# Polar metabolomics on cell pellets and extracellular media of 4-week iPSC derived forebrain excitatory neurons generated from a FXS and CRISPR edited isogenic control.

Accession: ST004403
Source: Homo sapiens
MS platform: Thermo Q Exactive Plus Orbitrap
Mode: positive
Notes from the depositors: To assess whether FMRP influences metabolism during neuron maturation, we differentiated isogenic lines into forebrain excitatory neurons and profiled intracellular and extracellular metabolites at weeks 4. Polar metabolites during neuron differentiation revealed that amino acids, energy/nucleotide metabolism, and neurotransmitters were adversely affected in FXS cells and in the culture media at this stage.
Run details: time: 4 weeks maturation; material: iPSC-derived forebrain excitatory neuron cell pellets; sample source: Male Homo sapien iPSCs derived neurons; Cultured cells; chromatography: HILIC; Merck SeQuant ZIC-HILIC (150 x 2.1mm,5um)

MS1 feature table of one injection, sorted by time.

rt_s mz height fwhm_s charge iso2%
124 98.985 2.9e5 24 - -
124 153.091 2.8e5 28 - -
124 269.211 2.7e5 7 - -
124 446.275 2.2e5 6 - -
124 111.044 2.2e5 6 - -
126 269.139 8.3e5 16 - -
126 109.102 8.2e5 27 - -
126 327.159 8.0e5 13 - -
126 344.186 8.0e5 7 - -
126 420.202 7.8e5 11 - -
126 272.186 7.7e5 9 - -
126 137.096 6.6e5 21 - -
126 237.134 6.4e5 10 - -
126 123.117 6.1e5 18 - -
126 265.107 6.1e5 10 - -
126 718.574 5.9e5 18 1 -
126 797.588 4.5e5 27 - -
126 332.207 4.1e5 6 - -
126 251.164 3.7e5 10 - -
126 346.222 3.6e5 21 - -
126 334.186 3.4e5 13 - -
126 239.164 3.3e5 7 - -
126 193.123 3.2e5 18 - -
126 372.217 3.1e5 18 - -
126 285.170 3.1e5 7 - -
126 770.604 2.9e5 27 - -
126 81.730 2.9e5 24 - -
126 225.149 2.9e5 21 - -
126 157.086 2.6e5 10 - -
126 135.117 2.5e5 7 - -
126 271.154 2.4e5 23 - -
126 380.228 2.4e5 6 - -
126 83.050 2.2e5 11 - -
126 81.070 2.1e5 27 - -
126 304.212 2.1e5 11 - -
126 743.542 1.9e5 17 - -
127 729.591 7.2e5 20 - -
127 320.207 5.9e5 21 - -
127 274.165 4.9e5 23 - -
127 771.573 4.7e5 33 - -
127 485.359 4.5e5 10 - -
127 223.169 4.3e5 14 - -
127 167.107 4.1e5 26 - -
127 755.578 4.0e5 31 1 -
127 474.249 3.7e5 13 - -
127 311.186 3.6e5 14 - -
127 324.163 3.3e5 16 - -
127 748.583 3.3e5 26 - -
127 300.217 3.3e5 17 - -
127 492.126 3.2e5 9 - -
127 717.562 3.2e5 14 - -
127 253.143 3.2e5 14 - -
127 253.180 3.1e5 14 - -
127 701.560 3.0e5 17 - -
127 125.000 3.0e5 21 - -
127 140.011 2.8e5 13 - -
127 262.165 2.8e5 23 - -
127 796.621 2.7e5 16 - -
127 403.252 2.6e5 10 - -
127 764.603 2.4e5 24 - -
127 117.103 2.4e5 28 - -
127 147.081 2.4e5 26 - -
127 237.170 2.3e5 9 - -
127 392.264 2.2e5 13 - -
127 229.144 2.1e5 16 - -
127 207.138 1.8e5 21 - -
127 199.108 1.8e5 80 - -
129 165.091 6.3e5 26 - -
129 188.128 5.9e5 20 - -
129 419.170 5.0e5 9 - -
129 772.583 4.7e5 18 - -
129 430.301 4.5e5 10 - -
129 87.045 4.5e5 23 - -
129 728.558 4.4e5 20 - -
129 71.051 4.4e5 9 - -
129 107.086 4.3e5 26 - -
129 747.609 4.1e5 27 - -
129 298.222 3.2e5 16 - -
129 151.112 2.5e5 26 - -
129 782.605 2.4e5 14 - -
129 161.133 2.2e5 16 - -
129 85.065 2.0e5 13 - -
130 121.101 7.6e5 26 - -
130 386.275 6.2e5 10 - -
130 675.544 5.3e5 18 1 -
130 833.241 5.1e5 73 - -
130 193.144 4.9e5 11 - -
130 99.081 4.2e5 24 - -
130 209.117 3.3e5 21 - -
130 520.509 3.2e5 33 - -
130 237.149 3.1e5 23 - -
130 334.223 2.9e5 20 - -
130 109.065 2.9e5 28 - -
130 781.593 2.8e5 30 - -
130 392.228 2.8e5 11 - -
130 504.338 2.6e5 6 - -
130 112.051 2.5e5 6 - -
132 179.128 6.2e5 20 - -
132 205.155 6.0e5 21 - -
132 687.203 5.5e5 27 - -
132 522.356 4.9e5 13 - -
132 219.102 4.9e5 13 - -
132 81.506 4.4e5 6 - -
132 251.128 4.3e5 23 - -
132 814.686 3.2e5 21 - -
132 460.312 3.2e5 9 - -
132 730.591 3.0e5 18 - -
132 179.143 2.8e5 10 - -
132 215.128 2.5e5 16 - -
132 348.238 2.4e5 16 - -
132 228.232 2.2e5 21 - -
133 217.123 8.3e5 26 - -
133 227.128 5.3e5 26 - -
133 211.133 5.1e5 27 - -
133 139.075 4.4e5 26 - -
133 310.147 3.8e5 21 - -
133 524.372 3.8e5 13 - -
133 267.159 3.3e5 26 - -
133 163.075 3.2e5 26 - -
133 100.051 2.9e5 148 - -
133 779.578 2.2e5 9 - -
134 416.286 7.1e5 6 - -
134 169.086 6.1e5 26 - -
134 790.623 5.6e5 27 - -
134 336.202 5.2e5 24 - -
134 252.105 5.1e5 18 - -
134 159.117 4.9e5 21 - -
134 139.112 4.8e5 27 - -
134 101.060 4.5e5 26 - -
134 135.117 2.3e5 6 - -
134 251.185 2.2e5 17 - -
134 294.152 2.2e5 13 - -
134 324.202 2.2e5 11 - -
134 112.076 2.0e5 36 - -
134 192.102 1.9e5 14 - -
136 372.259 8.0e5 13 - -
136 95.086 6.8e5 27 - -
136 161.129 6.7e5 24 - -
136 352.233 5.9e5 17 - -
136 360.202 3.0e5 6 - -
136 206.139 2.9e5 51 - -
136 133.101 2.8e5 21 - -
136 219.175 2.1e5 9 - -
137 115.076 6.1e5 26 - -
137 494.324 4.8e5 9 - -
137 178.131 4.4e5 19 - -
137 141.091 4.4e5 26 - -
137 364.233 3.7e5 26 - -
137 402.270 3.7e5 9 - -
137 334.238 3.5e5 11 - -
137 702.542 3.4e5 36 - -
137 311.207 2.5e5 11 - -
137 614.181 2.2e5 13 - -
137 81.506 2.2e5 7 - -
139 358.244 5.6e5 10 - -
139 220.133 4.3e5 14 - -
139 834.240 3.5e5 86 - -
139 476.307 2.9e5 6 - -
139 432.280 2.8e5 9 - -
139 468.309 2.3e5 7 - -
139 214.180 2.1e5 19 - -
140 388.254 4.5e5 7 - -
140 216.196 2.6e5 11 - -
140 290.196 2.5e5 7 - -
140 145.101 2.2e5 11 - -
140 733.612 1.9e5 16 - -
140 906.258 1.9e5 10 - -
142 144.102 6.4e5 26 - -
142 314.217 5.8e5 10 - -
142 832.241 5.3e5 102 - -
142 309.148 5.1e5 13 - -
142 297.191 3.5e5 13 - -
142 462.212 3.1e5 13 - -
142 206.058 2.6e5 13 - -
142 304.176 1.4e5 11 - -
143 344.228 6.4e5 7 - -
143 813.683 5.0e5 26 - -
143 212.165 4.4e5 7 - -
143 155.107 3.9e5 26 - -
143 417.154 3.9e5 7 - -
143 172.133 3.4e5 44 - -
143 131.070 2.6e5 17 - -
143 213.149 2.4e5 13 - -
143 187.144 2.2e5 20 - -
143 336.238 2.0e5 7 - -
143 171.102 2.0e5 14 - -
143 343.296 2.0e5 6 - -
143 237.112 1.8e5 9 - -
143 230.139 1.7e5 17 - -
143 214.144 1.6e5 14 - -
144 280.154 8.6e5 4 - -
144 174.113 8.4e5 13 - -
144 179.107 8.4e5 21 - -
144 488.154 7.9e5 6 - -
144 300.202 7.5e5 7 - -
144 526.222 7.3e5 4 - -
144 283.175 7.3e5 7 - -
144 100.076 6.7e5 43 - -
144 183.102 6.5e5 18 - -
144 200.092 6.1e5 7 - -
144 221.170 5.1e5 4 - -
144 172.097 4.8e5 10 - -
144 121.086 4.1e5 16 - -
144 194.118 3.7e5 26 - -
144 180.102 3.1e5 14 - -
144 237.196 2.7e5 42 - -
144 200.128 2.5e5 13 - -
144 198.149 2.4e5 9 - -
144 125.060 2.4e5 21 - -
144 171.186 2.3e5 20 - -
144 453.344 2.3e5 6 - -
144 83.050 2.2e5 9 - -
144 201.112 2.1e5 7 - -
144 111.044 1.9e5 14 - -
144 220.079 1.3e5 11 - -
146 86.061 7.8e5 40 - -
146 285.133 6.0e5 10 - -
146 229.155 4.5e5 7 - -
146 142.086 4.0e5 21 - -
146 339.130 3.7e5 7 - -
146 190.108 3.6e5 21 - -
146 194.081 2.9e5 7 - -
146 231.170 2.3e5 7 - -
146 199.097 2.2e5 9 - -
146 147.113 2.1e5 17 - -
146 91.030 1.9e5 204 - -
146 224.149 1.8e5 7 - -
146 340.259 1.8e5 7 - -
146 228.123 1.7e5 9 - -
147 149.096 7.8e5 13 - -
147 165.031 7.2e5 16 - -
147 214.091 5.0e5 24 - -
147 422.084 4.7e5 14 - -
147 244.098 4.4e5 98 - -
147 192.160 4.0e5 11 - -
147 123.041 4.0e5 40 - -
147 238.090 3.8e5 19 - -
147 165.076 3.8e5 11 - -
147 198.113 3.4e5 13 - -
147 361.112 3.2e5 6 - -
147 219.113 3.1e5 14 - -
147 196.097 3.0e5 13 - -
147 158.118 2.8e5 17 - -
147 202.086 2.8e5 11 - -
147 227.175 2.6e5 19 - -
147 122.097 1.7e5 16 - -
147 182.058 1.7e5 13 - -
147 136.076 1.5e5 22 - -
147 140.107 1.4e5 14 - -
149 231.120 6.0e5 11 - -
149 131.086 4.5e5 20 - -
149 166.086 3.6e5 39 - -
149 323.110 3.2e5 22 - -
149 125.108 2.5e5 34 - -
149 194.085 2.2e5 41 - -
149 156.102 1.9e5 14 - -
149 115.095 1.6e5 20 - -
149 126.092 1.6e5 21 - -
149 158.081 1.4e5 37 - -
149 176.093 1.3e5 63 - -
150 154.098 2.9e5 135 - -
150 212.091 1.4e5 7 - -
150 82.066 1.2e5 68 - -
150 117.066 1.1e5 33 - -
150 211.181 1.0e5 29 - -
152 267.174 4.4e5 27 1 -
152 152.082 3.4e5 66 - -
152 323.089 2.5e5 17 - -
152 155.118 1.1e5 16 - -
152 782.604 9.6e4 20 - -
152 184.108 7.5e4 29 - -
153 191.093 1.2e5 36 - -
154 142.159 1.3e5 40 - -
154 776.232 6.9e4 6 - -
156 102.128 5.7e5 128 - -
156 139.098 1.4e5 57 - -
156 101.035 1.3e5 69 - -
156 100.040 1.1e5 47 - -
156 141.077 9.8e4 65 - -
156 111.067 6.4e4 58 - -
157 140.082 8.5e5 72 - -
157 136.087 6.3e5 72 - -
157 137.082 5.5e5 73 - -
157 125.082 5.4e5 85 - -
157 113.071 4.3e5 180 - -
157 138.066 3.4e5 155 - -
157 163.098 3.3e5 144 - -
157 360.128 2.7e5 27 - -
157 128.082 2.6e5 83 - -
157 175.098 2.4e5 85 - -
157 150.103 2.3e5 70 - -
157 139.087 2.3e5 62 - -
157 164.093 2.1e5 57 - -
157 134.071 2.1e5 72 - -
157 102.067 1.5e5 62 - -
157 182.093 1.2e5 62 - -
157 189.114 1.0e5 56 - -
159 149.082 3.4e5 145 - -
159 148.087 2.2e5 79 - -
159 360.362 1.4e5 26 - -
159 181.108 1.4e5 69 - -
159 123.092 1.2e5 68 - -
159 150.091 5.8e4 76 - -
160 170.118 2.0e5 70 - -
160 162.076 7.8e4 96 - -
160 343.307 5.8e4 16 - -
160 222.053 5.7e4 12 - -
160 156.175 5.5e4 39 - -
160 122.060 5.4e4 6 - -
162 99.056 5.9e5 160 - -
162 260.072 1.4e5 75 - -
162 141.085 6.0e4 45 - -
163 181.026 2.0e5 23 - -
163 107.086 5.7e4 12 - -
164 126.066 4.6e5 92 - -
164 161.082 1.3e5 49 - -
164 110.097 5.7e4 17 - -
164 269.211 5.2e4 36 - -
164 197.104 4.8e4 22 - -
166 333.334 1.2e5 24 - -
166 205.109 1.1e5 58 - -
166 73.085 6.4e4 23 - -
166 196.108 5.3e4 12 - -
166 123.117 4.0e4 13 - -
170 138.091 6.4e5 29 - -
170 332.331 4.7e5 29 - -
170 109.076 3.0e5 162 - -
170 96.045 2.0e5 102 - -
170 908.259 1.8e5 92 1 -
170 242.284 7.0e4 26 - -
170 221.017 7.0e4 22 - -
170 236.073 5.4e4 14 - -
172 906.259 2.3e5 101 - -
172 168.123 2.2e5 27 - -
172 85.040 1.3e5 60 - -
172 296.044 9.7e4 22 - -
173 125.091 5.7e4 14 - -
174 87.056 2.1e5 72 - -
174 138.103 2.0e5 65 - -
174 110.060 1.7e5 137 - -
174 126.078 1.1e5 30 - -
174 155.093 9.9e4 40 - -
174 162.103 9.3e4 56 - -
174 194.093 6.8e4 33 - -
174 910.255 6.2e4 26 - -
174 209.154 4.9e4 6 - -
176 907.260 2.0e5 86 - -
176 246.183 9.0e4 9 - -
176 212.091 7.3e4 17 - -
176 192.102 5.7e4 16 - -
176 136.112 5.0e4 22 - -
176 265.155 4.9e4 13 - -
176 245.101 4.4e4 14 - -
177 225.111 1.4e5 26 - -
177 304.300 8.7e4 27 - -
179 154.072 8.5e5 27 - -
179 298.097 3.8e5 27 - -
180 284.961 4.7e4 13 - -
180 133.064 4.1e4 19 - -
182 157.170 4.6e5 30 - -
182 132.066 6.9e4 49 - -
182 183.088 5.2e4 13 - -
182 176.082 4.7e4 29 - -
183 836.237 7.0e4 78 - -
183 355.063 6.3e4 17 - -
183 550.629 5.5e4 24 - -
183 192.069 4.1e4 12 - -
183 113.083 3.5e4 10 - -
185 85.029 1.1e5 16 - -
185 131.082 8.3e4 76 - -
185 142.061 7.3e4 120 - -
186 208.155 7.9e4 36 - -
186 226.180 3.9e4 7 - -
187 170.096 8.3e4 105 - -
189 196.119 6.9e4 20 - -
189 173.092 5.0e4 17 - -
189 154.061 4.5e4 23 - -
190 213.160 8.7e4 96 - -
192 186.149 3.7e4 13 - -
193 120.048 3.5e5 20 - -
193 80.021 1.0e5 19 - -
193 125.091 5.2e4 12 - -
193 983.274 4.6e4 10 - -
195 85.029 1.9e5 13 - -
195 137.090 4.7e4 12 - -
195 453.344 4.2e4 19 - -
197 184.133 6.0e4 50 - -
199 105.045 1.5e5 78 - -
199 218.103 6.6e4 59 - -
199 183.113 5.8e4 13 - -
199 154.061 4.9e4 13 - -
199 178.036 4.6e4 33 - -
200 101.071 5.3e5 76 - -
200 146.980 4.0e5 96 - -
200 155.154 2.5e5 6 - -
200 170.093 2.0e5 33 - -
200 145.097 1.9e5 79 - -
200 99.092 1.8e5 89 - -
200 156.991 1.4e5 9 - -
200 222.149 1.4e5 17 - -
